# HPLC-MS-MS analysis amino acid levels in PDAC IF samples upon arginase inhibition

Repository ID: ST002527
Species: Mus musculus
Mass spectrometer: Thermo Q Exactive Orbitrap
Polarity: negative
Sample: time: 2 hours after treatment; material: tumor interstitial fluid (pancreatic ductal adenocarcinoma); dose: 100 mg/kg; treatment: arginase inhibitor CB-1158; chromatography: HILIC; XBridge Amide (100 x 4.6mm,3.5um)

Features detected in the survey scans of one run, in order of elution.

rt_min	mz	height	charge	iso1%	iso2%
4.05	179.0716	5.8e4	-	-	-
4.05	222.0176	5.3e4	-	-	-
4.05	377.2327	5.2e4	-	-	-
4.05	229.1444	4.7e4	-	-	-
4.05	266.0785	4.1e4	-	-	-
4.05	266.1345	3.9e4	-	-	-
4.05	241.1448	3.7e4	-	-	-
4.07	253.1449	4.5e5	1	15	-
4.07	357.1559	4.4e5	1	22	-
4.07	143.1078	3.2e5	-	-	-
4.07	465.1668	2.3e5	-	-	-
4.07	383.2444	2.2e5	-	-	-
4.07	436.2837	2.0e5	-	-	-
4.07	480.3103	1.6e5	-	-	-
4.07	171.0123	1.3e5	-	-	-
4.07	464.3148	1.3e5	-	-	-
4.07	181.0178	8.5e4	-	-	-
4.07	369.2295	8.2e4	-	-	-
4.07	203.0232	8.0e4	-	-	-
4.07	173.1184	7.7e4	-	-	-
4.07	462.2991	7.6e4	-	-	-
4.07	148.0440	3.3e4	-	-	-
4.10	449.1741	1.5e5	-	-	-
4.10	120.0700	9.5e4	-	-	-
4.12	234.9760	1.6e5	-	-	-
4.12	220.9960	1.0e5	-	-	-
4.12	156.9977	9.5e4	-	-	-
4.12	202.9877	5.7e4	-	-	-
4.12	236.9713	5.7e4	-	-	-
4.12	156.9842	5.2e4	-	-	-
4.12	309.0746	4.7e4	-	-	-
4.12	228.9934	3.7e4	-	-	-
4.12	180.0879	3.3e4	-	-	-
4.12	313.0787	3.0e4	-	-	-
4.12	180.0417	2.9e4	-	-	-
4.14	119.0171	7.0e5	1	4	-
4.14	201.0257	5.8e5	1	10	-
4.14	173.0044	3.1e5	-	-	-
4.14	137.1046	2.6e5	-	-	-
4.14	192.9587	2.4e5	-	-	-
